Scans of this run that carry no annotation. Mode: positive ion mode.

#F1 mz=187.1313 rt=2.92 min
97.993 0.48
99.058 0.48
109.065 0.54
119.979 0.44
123.083 0.61
128.103 0.42
134.052 0.49
141.086 0.48
145.096 1.00
151.073 0.39
163.111 0.52
164.003 0.49
167.039 0.47
168.004 0.42
175.060 0.48
177.035 0.48
184.076 0.44
187.129 0.48

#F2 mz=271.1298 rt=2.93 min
111.073 0.17
140.103 0.19
151.111 0.19
153.028 0.15
155.044 0.22
161.061 0.38
175.112 0.16
192.145 0.17
202.086 0.23
202.114 0.20
233.062 0.16
239.085 0.17
249.124 0.35
251.087 0.17
255.130 0.18
256.179 0.16
266.091 0.18
271.132 1.00

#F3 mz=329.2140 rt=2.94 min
97.072 0.53
107.089 0.52
109.060 0.58
129.053 0.53
149.058 0.53
155.128 0.55
158.086 0.92
169.075 0.56
173.084 0.63
175.114 1.00
244.085 0.77
251.082 0.53
281.167 0.57
285.151 0.53
287.125 0.60
298.101 0.60
299.107 0.55
319.689 0.55

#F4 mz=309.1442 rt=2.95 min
125.097 0.19
139.046 0.19
147.082 0.19
152.122 0.20
165.096 0.20
181.044 0.20
183.092 0.18
199.110 0.23
205.132 0.19
213.039 0.26
245.142 0.21
251.174 0.18
277.055 0.20
288.096 0.25
293.186 0.19
299.152 0.23
307.153 0.22
309.141 1.00

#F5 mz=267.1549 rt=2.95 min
83.086 0.25
101.020 0.25
109.065 0.43
136.129 0.23
141.088 0.29
159.870 0.31
167.105 0.31
189.134 0.26
206.087 0.32
231.091 0.27
232.047 0.25
233.132 0.25
249.141 0.31
250.115 0.24
250.153 0.25
251.182 0.29
264.052 0.25
267.157 1.00

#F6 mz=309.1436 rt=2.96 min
93.049 0.30
114.089 0.23
132.089 0.26
139.048 0.51
143.095 0.25
163.070 0.39
164.867 0.25
176.102 0.23
181.055 0.33
201.089 0.23
203.082 0.25
211.102 0.28
234.981 0.26
240.082 0.30
246.045 0.24
279.140 0.27
307.144 0.40
309.140 1.00

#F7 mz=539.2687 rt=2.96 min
130.045 0.35
161.064 0.34
181.049 0.71
188.135 0.34
210.148 0.35
212.174 0.34
279.156 0.49
295.151 0.35
321.136 0.52
323.134 0.42
343.119 0.37
397.243 0.34
481.145 0.41
498.474 1.00
507.488 0.76
522.261 0.39
537.238 0.39
539.266 0.82

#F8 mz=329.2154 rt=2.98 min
116.070 0.17
119.090 0.16
125.030 0.14
137.053 0.21
137.097 0.15
155.076 0.15
155.102 0.23
167.060 0.15
175.114 0.18
187.117 0.15
200.126 0.14
235.060 0.25
237.092 0.26
252.160 0.15
293.121 0.20
299.681 0.17
311.200 0.14
329.216 1.00

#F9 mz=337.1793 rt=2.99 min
99.044 0.52
139.053 0.56
139.107 0.66
166.084 0.44
171.933 0.44
177.101 0.51
189.123 0.47
206.155 0.50
215.064 0.51
226.108 0.44
231.076 0.43
232.131 0.44
264.143 0.46
318.694 0.52
326.923 0.63
329.690 0.48
335.149 0.81
335.173 1.00

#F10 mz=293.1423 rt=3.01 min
139.047 0.26
159.102 0.24
166.085 0.45
167.093 0.34
175.067 0.21
179.072 0.21
182.058 0.22
183.087 0.21
185.110 0.24
217.033 0.22
227.104 0.26
233.065 0.30
249.121 0.25
271.126 0.34
275.123 0.25
291.127 0.26
291.184 0.24
293.142 1.00

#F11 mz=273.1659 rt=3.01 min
85.039 0.07
89.060 0.19
124.079 0.09
133.087 0.07
137.096 0.08
167.073 0.08
177.116 0.09
181.094 0.08
197.135 0.09
202.109 0.08
207.084 0.11
225.033 0.09
231.130 0.09
238.063 0.10
248.057 0.07
258.088 0.08
269.093 0.07
273.167 1.00

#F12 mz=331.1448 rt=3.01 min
111.042 0.86
125.037 0.53
138.092 0.57
155.105 0.50
167.011 0.52
167.073 0.71
202.109 0.53
231.127 0.50
253.127 0.61
274.115 0.54
283.157 0.50
285.126 0.62
287.130 1.00
288.855 0.60
302.870 0.51
310.097 0.52
312.065 0.55
331.141 0.50

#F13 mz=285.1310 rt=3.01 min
81.072 0.18
113.972 0.12
125.044 0.14
129.061 0.13
154.067 0.14
198.065 0.15
210.174 0.12
221.114 0.15
226.114 0.17
227.089 0.14
248.142 0.13
255.047 0.14
265.265 0.12
269.128 0.16
277.138 0.19
278.119 0.12
279.064 0.14
285.128 1.00

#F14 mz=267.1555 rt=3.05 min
83.087 0.03
87.032 0.04
127.073 0.03
133.105 0.04
137.098 0.03
150.096 0.03
175.072 0.03
178.065 0.05
187.074 0.04
204.077 0.05
205.072 0.03
213.112 0.04
219.100 0.03
237.107 0.04
248.115 0.03
249.113 0.10
250.110 0.04
267.155 1.00

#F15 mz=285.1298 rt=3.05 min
82.074 0.27
94.110 0.32
110.968 0.25
111.079 0.28
113.053 0.27
115.085 0.28
133.082 0.26
141.027 0.25
163.114 0.30
175.075 0.25
205.092 0.28
247.113 0.27
257.057 0.26
259.088 0.27
266.169 0.27
267.113 0.27
276.116 0.30
285.126 1.00

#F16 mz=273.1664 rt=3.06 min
96.089 0.18
99.084 0.20
119.090 0.19
141.057 0.18
142.829 0.19
153.047 0.22
154.077 0.18
171.121 0.30
172.081 0.18
197.073 0.22
230.136 0.33
235.131 0.19
237.113 0.23
238.146 0.18
239.132 0.22
256.159 0.19
257.127 0.19
273.167 1.00

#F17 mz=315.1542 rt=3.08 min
100.877 0.65
145.042 0.76
149.061 1.00
161.066 0.70
176.113 0.72
177.114 0.94
183.073 0.78
188.085 0.66
188.093 0.81
229.103 0.83
249.003 0.78
264.175 0.84
279.057 0.84
281.136 0.86
287.168 0.66
293.158 0.72
296.185 0.69
297.164 0.75

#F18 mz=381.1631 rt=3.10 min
89.062 0.27
110.069 0.31
123.113 0.29
139.048 0.27
155.100 0.28
177.111 0.27
233.065 0.28
267.151 0.35
272.101 0.33
285.090 0.29
297.133 0.29
301.159 0.32
345.139 0.41
346.137 0.30
361.193 0.54
363.155 0.59
364.141 0.39
381.161 1.00

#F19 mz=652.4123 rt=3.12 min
89.062 0.16
133.084 0.46
177.110 0.12
196.189 0.08
263.100 0.11
265.165 0.11
285.134 0.14
295.143 0.10
353.207 0.12
367.206 0.09
393.186 0.15
407.190 0.13
422.191 0.07
571.222 0.08
635.372 0.46
635.456 0.08
636.382 0.11
652.412 1.00

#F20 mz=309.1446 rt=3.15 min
99.042 0.41
109.069 0.49
117.053 0.40
145.097 0.39
149.094 0.43
153.049 0.36
183.103 0.42
202.103 0.39
213.077 0.52
218.048 0.43
219.053 0.37
236.092 0.49
236.117 0.36
251.116 0.39
274.112 0.41
275.168 0.41
289.139 0.39
307.147 1.00

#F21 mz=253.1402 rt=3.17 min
95.092 0.14
99.082 0.12
104.105 0.17
113.070 0.12
151.040 0.14
153.059 0.24
154.060 0.12
157.092 0.15
171.121 0.12
189.069 0.15
193.081 0.12
202.100 0.12
209.115 0.19
221.081 0.13
226.072 0.14
235.204 0.13
247.085 0.12
253.141 1.00

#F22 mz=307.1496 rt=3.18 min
107.074 0.17
115.076 0.15
139.976 0.15
143.085 0.16
153.060 0.53
161.064 0.23
164.049 0.18
183.098 0.34
188.089 0.17
201.087 0.17
230.182 0.16
239.116 0.15
247.166 0.16
265.141 0.16
291.093 0.23
291.154 0.15
305.138 0.50
307.148 1.00

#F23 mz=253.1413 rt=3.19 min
85.100 0.14
99.047 0.20
109.104 0.11
123.082 0.14
133.101 0.28
139.079 0.13
143.041 0.14
149.015 0.17
167.065 0.11
181.041 0.11
197.825 0.15
217.092 0.16
217.131 0.13
220.116 0.14
233.042 0.12
243.095 0.11
248.086 0.12
253.139 1.00

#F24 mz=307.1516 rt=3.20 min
103.039 0.14
137.093 0.16
147.077 0.14
162.075 0.16
189.042 0.14
206.090 0.16
226.111 0.14
235.107 0.15
249.117 0.14
256.096 0.17
263.073 0.14
279.068 0.15
281.084 0.14
287.108 0.17
289.147 0.15
291.099 0.15
298.170 0.15
307.151 1.00

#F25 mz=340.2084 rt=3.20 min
87.045 0.51
89.060 0.88
102.068 0.38
111.075 0.25
124.085 0.23
125.077 0.22
133.023 0.29
133.087 1.00
155.099 0.58
176.911 0.23
177.111 0.49
199.129 0.74
243.151 0.22
251.186 0.21
263.086 0.32
307.148 0.22
320.173 0.22
338.178 0.27

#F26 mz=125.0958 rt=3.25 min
97.099 0.17
98.105 0.11
102.974 0.18
107.083 0.10
110.924 0.07
125.097 1.00

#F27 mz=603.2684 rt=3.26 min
144.141 0.21
153.025 0.22
157.057 0.19
175.099 0.20
185.042 0.25
227.061 0.30
229.083 0.19
235.110 0.19
245.068 0.28
246.079 0.20
263.072 0.33
286.132 0.20
398.159 0.19
415.163 1.00
416.164 0.41
417.157 0.25
471.204 0.20
572.282 0.21

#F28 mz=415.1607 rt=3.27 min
89.061 0.42
102.068 0.48
124.085 0.50
133.086 1.00
155.068 0.42
170.059 0.53
198.065 0.43
233.077 0.68
263.079 0.61
276.146 0.48
289.227 0.47
302.130 0.52
364.097 0.42
366.879 0.47
369.240 0.49
392.195 0.44
392.688 0.50
413.253 0.46

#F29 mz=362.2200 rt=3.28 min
89.062 0.95
90.064 0.47
93.074 0.49
102.064 0.47
109.036 0.45
127.057 0.49
133.087 1.00
134.090 0.47
155.096 0.51
164.100 0.56
167.071 0.52
175.020 0.47
177.111 0.52
181.051 0.59
203.037 0.47
224.139 0.45
317.114 0.48
327.175 0.52

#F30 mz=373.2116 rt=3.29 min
109.102 0.40
134.089 0.43
144.072 1.00
158.078 0.39
161.094 0.39
173.941 0.38
183.099 0.52
184.130 0.37
192.140 0.40
193.111 0.38
194.090 0.43
205.078 0.43
209.120 0.41
211.168 0.36
238.186 0.36
261.140 0.36
321.098 0.41
371.157 0.41

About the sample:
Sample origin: Homo sapiens
Acquired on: maXis
Extract: ethanol-water (1:1)
Method: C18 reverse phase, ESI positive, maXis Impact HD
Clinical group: healthy
Material: skin swab, thumb
Data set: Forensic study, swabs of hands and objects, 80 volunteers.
